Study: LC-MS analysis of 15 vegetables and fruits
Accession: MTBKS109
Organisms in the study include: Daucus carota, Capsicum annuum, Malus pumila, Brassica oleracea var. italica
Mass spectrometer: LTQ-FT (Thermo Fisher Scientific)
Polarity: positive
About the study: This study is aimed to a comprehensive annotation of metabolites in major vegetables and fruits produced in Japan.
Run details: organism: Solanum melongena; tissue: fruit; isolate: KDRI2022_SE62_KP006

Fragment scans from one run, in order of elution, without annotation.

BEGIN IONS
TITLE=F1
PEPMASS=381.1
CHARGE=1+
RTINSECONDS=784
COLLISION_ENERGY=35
116.1 5
201.0 100
219.0 61
339.4 2
344.1 1
362.8 1
363.6 3
END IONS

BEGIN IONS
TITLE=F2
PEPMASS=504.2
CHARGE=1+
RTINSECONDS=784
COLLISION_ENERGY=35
144.0 6
162.0 100
288.8 5
324.4 1
325.1 12
335.5 2
486.0 2
END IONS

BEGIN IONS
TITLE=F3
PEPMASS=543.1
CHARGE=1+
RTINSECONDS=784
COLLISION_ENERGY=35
363.1 22
381.1 100
END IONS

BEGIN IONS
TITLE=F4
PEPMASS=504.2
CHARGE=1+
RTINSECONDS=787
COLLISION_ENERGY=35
143.9 6
162.0 100
188.9 1
254.3 1
268.5 2
288.7 1
307.4 1
309.6 3
310.6 1
324.6 5
325.3 1
375.6 1
459.3 2
486.1 1
END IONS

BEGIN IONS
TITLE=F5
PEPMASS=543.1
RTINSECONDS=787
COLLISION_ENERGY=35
363.1 19
381.1 100
END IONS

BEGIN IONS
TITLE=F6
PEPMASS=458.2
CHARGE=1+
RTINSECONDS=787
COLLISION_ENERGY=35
132.6 49
165.3 16
177.0 50
221.3 25
244.0 22
309.3 50
415.4 23
440.1 35
442.2 100
END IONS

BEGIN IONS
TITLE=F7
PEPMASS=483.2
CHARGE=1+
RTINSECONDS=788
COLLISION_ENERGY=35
158.9 16
197.1 4
224.7 10
252.3 17
253.0 6
289.1 9
320.6 46
324.9 100
384.9 11
424.4 6
451.0 18
455.0 11
464.1 23
464.8 10
END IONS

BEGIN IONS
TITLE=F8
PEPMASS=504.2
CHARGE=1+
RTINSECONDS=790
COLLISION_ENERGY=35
144.0 2
162.0 100
324.1 1
324.8 4
END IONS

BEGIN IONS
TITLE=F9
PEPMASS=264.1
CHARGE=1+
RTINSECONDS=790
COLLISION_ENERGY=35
174.0 9
183.1 2
200.0 23
218.0 5
227.9 10
246.0 100
END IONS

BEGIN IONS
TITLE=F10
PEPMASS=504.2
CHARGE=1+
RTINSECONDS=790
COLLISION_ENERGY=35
144.0 5
144.7 3
161.9 100
163.0 81
166.0 2
181.1 2
272.1 2
289.0 4
294.5 2
311.3 5
313.0 2
335.4 8
389.1 2
487.3 8
END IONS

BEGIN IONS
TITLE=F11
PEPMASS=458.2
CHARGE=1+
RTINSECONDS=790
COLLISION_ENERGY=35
158.1 14
196.9 4
218.8 9
221.0 38
255.1 10
268.6 7
285.1 11
309.4 100
326.9 17
361.0 18
398.6 10
440.3 26
441.3 30
442.3 8
END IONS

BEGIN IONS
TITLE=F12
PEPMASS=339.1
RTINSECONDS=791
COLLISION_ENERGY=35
158.9 95
165.0 8
177.1 14
212.0 7
221.4 8
249.3 12
279.0 8
295.3 14
303.2 21
311.3 12
320.6 100
321.5 17
322.6 8
332.9 11
END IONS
